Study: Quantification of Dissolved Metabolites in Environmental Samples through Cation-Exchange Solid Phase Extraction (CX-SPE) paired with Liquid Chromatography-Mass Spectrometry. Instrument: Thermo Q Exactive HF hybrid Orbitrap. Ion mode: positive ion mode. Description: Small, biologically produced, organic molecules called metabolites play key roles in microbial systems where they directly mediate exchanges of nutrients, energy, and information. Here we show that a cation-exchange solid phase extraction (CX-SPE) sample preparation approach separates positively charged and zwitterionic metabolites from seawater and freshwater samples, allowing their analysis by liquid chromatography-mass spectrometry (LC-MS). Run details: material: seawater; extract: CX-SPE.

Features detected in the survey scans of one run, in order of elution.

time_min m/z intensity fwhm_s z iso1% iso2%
6.65 180.113 1.8e4 13 - - -
6.65 579.277 1.8e4 7 - - -
6.65 91.042 1.8e4 10 - - -
6.67 153.090 9.5e4 55 - - -
6.67 161.092 5.1e4 22 - - -
6.67 220.133 2.8e4 56 - - -
6.67 261.160 2.2e4 61 - - -
6.67 244.118 2.2e4 37 - - -
6.67 212.164 2.0e4 9 - - -
6.67 140.071 2.0e4 56 - - -
6.67 164.107 2.0e4 20 - - -
6.67 170.097 1.9e4 5 - - -
6.67 121.076 1.9e4 10 - - -
6.67 150.091 1.8e4 13 - - -
6.67 149.014 1.7e4 8 - - -
6.69 257.152 1.2e5 19 - - -
6.69 117.103 2.8e4 65 - - -
6.69 167.082 2.4e4 40 - - -
6.69 245.096 1.7e4 6 - - -
6.70 336.148 6.7e4 42 - - -
6.70 170.118 2.9e4 89 - - -
6.70 222.113 2.5e4 20 - - -
6.70 217.107 2.5e4 47 - - -
6.70 126.055 2.2e4 44 - - -
6.70 108.081 2.2e4 39 - - -
6.70 283.165 1.8e4 8 - - -
6.72 126.077 4.1e4 11 - - -
6.72 170.081 3.9e4 15 - - -
6.72 258.243 1.9e4 8 - - -
6.73 98.985 3.5e4 74 - - -
6.73 163.075 2.9e4 44 - - -
6.73 366.211 2.7e4 35 - - -
6.73 61.068 2.3e4 5 - - -
6.73 108.056 2.2e4 17 - - -
6.73 314.180 2.0e4 11 - - -
6.75 98.091 4.7e4 7 - - -
6.75 163.087 1.8e4 29 - - -
6.75 211.108 1.7e4 17 - - -
6.75 158.092 1.7e4 8 - - -
6.77 105.045 9.8e4 7 - - -
6.77 345.181 2.6e4 21 - - -
6.77 179.118 2.3e4 42 - - -
6.77 475.297 2.2e4 10 - - -
6.77 636.096 2.1e4 7 - - -
6.77 658.078 2.0e4 8 - - -
6.78 319.127 6.2e4 15 - - -
6.78 212.901 3.7e4 24 - - -
6.78 154.050 3.5e4 26 - - -
6.78 621.062 2.4e4 6 - - -
6.78 421.234 1.9e4 8 - - -
6.78 329.171 1.8e4 16 - - -
6.80 394.189 4.4e4 40 - - -
6.80 147.076 3.7e4 19 - - -
6.80 223.999 3.5e4 10 - - -
6.80 158.081 3.4e4 156 - - -
6.80 158.118 2.7e4 82 - - -
6.80 168.065 2.6e4 39 - - -
6.80 142.123 2.5e4 69 - - -
6.80 167.118 2.1e4 19 - - -
6.80 176.092 1.9e4 13 - - -
6.80 208.119 1.9e4 15 - - -
6.80 233.112 1.7e4 5 - - -
6.81 438.179 4.1e4 40 - - -
6.81 139.988 4.0e4 127 - - -
6.81 195.088 3.6e4 23 - - -
6.81 98.061 3.3e4 58 - - -
6.81 184.991 2.7e4 8 - - -
6.81 227.244 2.4e4 22 - - -
6.81 84.045 2.1e4 25 - - -
6.81 224.100 1.8e4 8 - - -
6.83 420.053 1.2e5 8 - - -
6.83 105.045 1.1e5 12 - - -
6.83 380.174 7.6e4 73 1 26 -
6.83 142.086 7.3e4 72 - - -
6.83 505.221 6.3e4 72 - - -
6.83 261.955 5.6e4 18 - - -
6.83 638.090 5.4e4 7 - - -
6.83 396.169 4.5e4 41 - - -
6.83 430.131 3.9e4 9 - - -
6.83 216.095 3.0e4 40 - - -
6.83 117.066 3.0e4 81 - - -
6.83 646.602 2.6e4 5 - - -
6.83 453.190 2.4e4 24 - - -
6.83 403.234 2.4e4 23 - - -
6.83 224.092 2.3e4 23 - - -
6.83 225.123 2.3e4 19 - - -
6.83 469.976 1.8e4 10 - - -
6.83 106.066 1.7e4 8 - - -
6.84 265.025 4.5e4 9 - - -
6.84 506.206 4.1e4 55 - - -
6.84 648.000 4.1e4 10 - - -
6.84 437.080 4.0e4 7 - - -
6.84 320.119 2.7e4 13 - - -
6.84 127.050 2.5e4 27 - - -
6.84 626.017 2.3e4 7 - - -
6.84 484.946 1.7e4 7 - - -
6.86 421.200 1.0e5 79 1 30 -
6.86 368.050 4.8e4 17 - - -
6.86 245.113 3.4e4 36 - - -
6.86 643.045 3.0e4 10 - - -
6.86 447.692 2.6e4 8 - - -
6.86 229.199 2.4e4 67 - - -
6.86 312.144 2.3e4 9 - - -
6.86 222.149 1.9e4 17 - - -
6.86 135.044 1.8e4 8 - - -
6.86 212.323 1.7e4 16 - - -
6.87 468.973 1.1e5 16 - - -
6.87 281.150 3.8e4 97 - - -
6.87 435.087 3.1e4 16 - - -
6.87 452.322 2.5e4 16 - - -
6.87 184.170 2.2e4 6 - - -
6.87 175.098 2.2e4 12 - - -
6.87 149.014 2.0e4 12 - - -
6.87 216.124 2.0e4 4 - - -
6.87 185.129 1.9e4 7 - - -
6.87 207.124 1.8e4 11 - - -
6.89 94.053 1.7e4 11 - - -
6.91 290.072 5.4e4 18 - - -
6.91 241.096 3.6e4 13 - - -
6.91 179.064 2.2e4 10 - - -
6.91 240.123 2.2e4 23 - - -
6.91 680.481 2.1e4 27 - - -
6.91 102.067 2.0e4 23 - - -
6.91 506.225 2.0e4 11 - - -
6.91 240.142 1.8e4 13 - - -
6.91 115.051 1.8e4 6 - - -
6.92 162.113 5.7e4 13 - - -
6.92 280.121 4.5e4 38 - - -
6.92 279.159 2.8e4 62 - - -
6.92 134.071 2.5e4 91 - - -
6.92 512.504 2.3e4 37 - - -
6.92 108.056 1.9e4 17 - - -
6.92 318.300 1.9e4 8 - - -
6.92 477.227 1.9e4 11 - - -
6.92 164.107 1.8e4 15 - - -
6.94 257.152 1.2e5 18 - - -
6.94 86.097 1.1e5 14 - - -
6.94 422.184 9.7e4 68 - - -
6.94 680.060 4.6e4 7 - - -
6.94 196.097 2.5e4 34 - - -
6.94 268.155 2.4e4 32 - - -
6.94 616.264 2.3e4 37 - - -
6.94 245.150 2.1e4 15 - - -
6.94 532.439 1.9e4 14 - - -
6.94 209.129 1.9e4 10 - - -
6.95 668.156 6.7e4 7 1 37 -
6.95 182.081 3.0e4 43 - - -
6.95 313.143 2.9e4 64 - - -
6.95 124.040 2.9e4 62 - - -
6.95 298.176 2.8e4 38 - - -
6.95 148.112 2.2e4 34 - - -
6.95 179.118 2.1e4 10 - - -
6.95 282.134 2.0e4 9 - - -
6.95 285.973 1.9e4 6 - - -
6.95 208.097 1.8e4 38 - - -
6.95 121.076 1.8e4 10 - - -
6.97 187.072 5.1e4 16 - - -
6.97 189.066 2.0e4 6 - - -
6.97 82.053 1.7e4 8 - - -
6.98 420.121 9.6e4 61 - - -
6.98 204.044 5.8e4 9 - - -
6.98 245.124 4.0e4 11 - - -
6.98 407.050 2.4e4 8 - - -
6.98 198.112 2.4e4 79 - - -
6.98 171.076 1.9e4 4 - - -
6.98 218.211 1.8e4 20 - - -
6.98 176.092 1.8e4 12 - - -
7.00 166.050 2.6e4 13 - - -
7.00 556.661 2.6e4 7 - - -
7.00 431.385 2.2e4 8 - - -
7.00 174.113 2.1e4 6 - - -
7.00 150.077 2.0e4 13 - - -
7.00 90.055 1.9e4 18 - - -
7.00 163.087 1.8e4 8 - - -
7.01 183.077 2.6e4 18 - - -
7.03 124.112 1.8e4 7 - - -
7.03 139.018 1.7e4 13 - - -
7.05 144.102 1.3e5 21 - - -
7.05 142.080 5.0e4 12 - - -
7.08 209.013 1.8e4 8 - - -
7.09 224.100 2.0e4 12 - - -
7.09 369.101 1.8e4 9 - - -
7.11 344.228 1.9e4 8 - - -
7.11 150.092 1.8e4 6 - - -
7.12 141.113 2.5e4 25 - - -
7.12 149.060 2.2e4 6 - - -
7.12 135.044 2.1e4 12 - - -
7.12 78.956 2.1e4 23 - - -
7.14 105.045 1.1e5 6 - - -
7.14 89.108 3.6e4 80 - - -
7.14 154.098 2.7e4 61 - - -
7.14 119.126 2.4e4 14 - - -
7.14 251.223 2.3e4 16 - - -
7.14 233.915 2.0e4 12 - - -
7.14 140.107 1.8e4 8 - - -
7.16 153.066 3.1e4 68 - - -
7.16 105.034 1.9e4 13 - - -
7.17 140.986 4.6e4 107 - - -
7.17 239.149 2.3e4 18 - - -
7.19 178.058 3.0e4 82 - - -
7.19 167.005 2.9e4 14 - - -
7.19 102.055 2.2e4 10 - - -
7.19 171.084 2.1e4 17 - - -
7.19 226.053 1.9e4 37 - - -
7.20 257.152 8.2e4 8 - - -
7.20 267.081 5.3e4 13 - - -
7.20 338.161 4.4e4 12 - - -
7.20 96.058 2.8e4 92 - - -
7.20 466.991 2.6e4 8 - - -
7.20 247.166 2.1e4 9 - - -
7.20 144.081 1.9e4 5 - - -
7.20 372.961 1.9e4 5 - - -
7.20 202.180 1.9e4 6 - - -
7.22 230.048 2.7e4 15 - - -
7.22 178.108 2.6e4 39 - - -
7.22 435.106 2.2e4 10 - - -
7.23 164.136 1.8e4 8 - - -
7.25 143.118 2.5e4 95 - - -
7.25 82.053 1.8e4 11 - - -
7.26 130.123 9.3e4 65 - - -
7.26 412.390 7.3e4 4 - - -
7.26 249.124 5.0e4 82 - - -
7.26 354.337 4.5e4 3 - - -
7.26 98.091 4.0e4 10 - - -
7.26 273.147 3.0e4 61 - - -
7.26 227.239 2.3e4 9 - - -
7.26 192.123 2.2e4 18 - - -
7.26 226.211 2.2e4 37 - - -
7.26 233.915 2.1e4 10 - - -
7.26 521.217 1.9e4 16 - - -
7.26 187.144 1.9e4 10 - - -
7.26 151.033 1.8e4 14 - - -
7.26 163.087 1.8e4 18 - - -
7.28 384.110 6.0e4 18 - - -
7.28 208.118 3.7e4 23 - - -
7.28 129.041 3.1e4 10 - - -
7.28 234.185 1.9e4 7 - - -
7.28 173.071 1.7e4 19 - - -
7.28 211.108 1.7e4 13 - - -
7.30 180.109 2.5e4 23 - - -
7.30 140.071 2.0e4 10 - - -
7.30 207.124 1.8e4 16 - - -
7.31 220.133 2.2e4 21 - - -
7.31 407.050 2.1e4 16 - - -
7.31 108.081 2.0e4 8 - - -
7.33 579.688 4.0e4 22 - - -
7.33 431.385 2.1e4 16 - - -
7.33 156.102 2.1e4 16 - - -
7.33 166.050 1.7e4 12 - - -
7.34 105.045 1.0e5 12 - - -
7.34 332.139 4.5e4 14 - - -
7.34 236.081 4.3e4 47 - - -
7.34 126.077 3.7e4 16 - - -
7.34 123.081 2.7e4 88 - - -
7.34 164.092 2.5e4 29 - - -
7.34 113.060 2.4e4 34 - - -
7.34 259.997 2.3e4 11 - - -
7.34 160.108 2.1e4 8 - - -
7.34 250.941 2.0e4 15 - - -
7.34 371.229 1.9e4 17 - - -
7.36 139.030 1.3e5 12 - - -
7.36 257.151 7.2e4 24 - - -
7.36 328.136 5.6e4 11 - - -
7.36 198.060 5.0e4 10 - - -
7.36 107.050 3.4e4 30 - - -
7.36 245.113 2.4e4 23 - - -
7.36 226.053 2.2e4 5 - - -
7.36 251.223 2.1e4 8 - - -
7.36 217.107 2.1e4 19 - - -
7.36 409.148 2.1e4 5 - - -
7.36 471.084 1.9e4 7 - - -
7.37 233.089 7.4e4 7 - - -
7.37 350.118 6.3e4 13 - - -
7.37 142.080 4.2e4 12 - - -
7.37 161.092 2.4e4 8 - - -
7.37 453.190 2.3e4 11 - - -
7.37 208.097 2.1e4 16 - - -
7.37 170.165 2.1e4 9 - - -
7.37 326.160 2.0e4 5 - - -
7.39 116.052 8.7e4 10 - - -
7.41 105.045 1.1e5 16 - - -
7.41 214.126 6.5e4 125 - - -
7.41 134.102 3.2e4 9 - - -
7.41 504.124 3.2e4 34 - - -
7.41 110.080 2.8e4 40 - - -
7.41 564.259 2.3e4 21 - - -
7.41 403.234 2.1e4 15 - - -
7.41 188.092 1.9e4 6 - - -
7.41 237.076 1.7e4 20 - - -
7.42 98.090 3.9e4 5 - - -
7.42 186.087 2.5e4 29 - - -
7.42 224.092 2.3e4 12 - - -
7.42 84.045 2.3e4 35 - - -
7.42 452.322 2.2e4 21 - - -
7.42 180.113 2.1e4 6 - - -
7.42 369.101 1.8e4 9 - - -
7.42 122.060 1.7e4 7 - - -
7.42 352.047 1.7e4 5 - - -
7.44 166.975 8.0e4 45 - - -
7.44 193.095 6.6e4 111 - - -
7.44 91.042 2.2e4 40 - - -
7.44 170.104 2.0e4 6 - - -
7.47 656.253 1.1e5 35 1 31 -
7.47 98.090 4.3e4 7 - - -
7.47 227.139 3.8e4 121 - - -
7.47 368.601 2.5e4 9 - - -
7.47 235.913 2.4e4 7 - - -
7.47 78.956 2.2e4 16 - - -
7.47 379.172 1.9e4 6 - - -
7.48 128.071 7.8e4 12 - - -
7.48 143.093 3.4e4 11 - - -
7.48 279.159 2.7e4 19 - - -
7.48 139.098 2.2e4 43 - - -
7.48 315.301 2.0e4 7 - - -
7.50 152.071 8.3e4 24 - - -
7.50 85.040 2.5e4 35 - - -
7.50 168.063 2.4e4 17 - - -
7.50 170.100 2.3e4 6 - - -
7.50 121.029 2.2e4 83 - - -
7.50 82.945 2.1e4 16 - - -
7.50 167.107 1.7e4 7 - - -
7.51 146.081 6.6e4 7 - - -
7.51 111.044 4.5e4 14 - - -
7.51 282.134 2.1e4 12 - - -
7.53 445.667 6.9e4 26 - - -
7.53 294.033 3.9e4 41 - - -
7.53 505.120 3.6e4 21 - - -
7.53 164.107 2.6e4 16 - - -
7.53 422.203 2.5e4 33 - - -
7.53 113.084 2.4e4 39 - - -
7.53 447.692 2.4e4 12 - - -
7.53 185.128 2.4e4 14 - - -
7.53 284.197 2.2e4 13 - - -
7.54 503.124 9.4e4 25 - - -
7.54 474.145 8.0e4 11 - - -
7.54 256.059 5.9e4 112 - - -
7.54 252.049 5.7e4 40 - - -
7.54 136.994 4.9e4 17 - - -
7.54 154.072 4.9e4 18 - - -
7.54 550.709 4.9e4 10 - - -
7.54 467.147 4.1e4 40 - - -
7.54 226.122 3.8e4 30 - - -
7.54 216.066 3.2e4 38 - - -
7.54 391.190 3.2e4 37 - - -
7.54 466.991 3.2e4 15 - - -
7.54 144.928 2.7e4 37 - - -
7.54 411.261 2.7e4 15 - - -
7.54 313.143 2.4e4 17 - - -
7.54 294.134 2.4e4 18 - - -
7.56 142.080 3.7e4 14 - - -
7.56 213.160 3.6e4 30 - - -
7.56 131.163 2.9e4 93 - - -
7.56 97.065 2.7e4 39 - - -
7.57 109.040 6.5e4 19 - - -
7.57 98.091 5.0e4 5 - - -
7.57 232.062 4.6e4 59 - - -
7.57 245.079 2.8e4 19 - - -
7.57 181.191 2.8e4 16 - - -
7.57 137.071 2.4e4 42 - - -
7.57 407.050 2.1e4 6 - - -
7.59 104.969 5.6e4 14 - - -
7.59 202.993 3.4e4 9 - - -
7.59 135.011 3.2e4 14 - - -
7.60 100.937 1.3e5 13 - - -
7.60 399.347 4.0e4 8 - - -
7.60 90.917 3.8e4 16 - - -
7.60 91.095 3.8e4 10 - - -
7.60 358.162 2.8e4 42 - - -
7.60 97.992 2.6e4 8 - - -
7.60 112.040 2.2e4 7 - - -
7.62 165.988 1.4e5 16 - - -
7.62 489.045 5.9e4 14 - - -
7.62 150.965 5.3e4 16 - - -
7.62 106.948 3.6e4 16 - - -
7.62 95.050 3.1e4 114 - - -
7.62 257.165 2.3e4 9 - - -
7.62 149.014 2.2e4 10 - - -
7.62 90.055 2.2e4 23 - - -
7.62 156.081 1.8e4 8 - - -
7.64 127.050 1.3e5 17 - - -
7.64 115.948 1.1e5 16 - - -
7.64 180.379 8.9e4 7 - - -
7.64 181.647 8.7e4 7 - - -
7.64 140.034 6.5e4 13 - - -
7.64 385.197 4.6e4 41 - - -
7.64 163.001 4.4e4 12 - - -
7.64 382.201 4.4e4 7 - - -
7.64 126.077 4.2e4 35 - - -
7.64 410.184 3.7e4 71 - - -
7.64 93.034 3.1e4 19 - - -
7.64 162.112 3.1e4 17 - - -
7.64 616.264 3.0e4 12 - - -
7.64 275.103 2.4e4 11 - - -
7.65 181.193 2.4e4 5 - - -
7.67 175.072 3.7e4 12 - - -
7.67 145.994 2.2e4 7 - - -
7.68 105.045 1.1e5 9 - - -
7.68 183.965 5.9e4 12 - - -
7.68 606.140 5.1e4 6 - - -
7.68 256.107 4.6e4 9 - - -
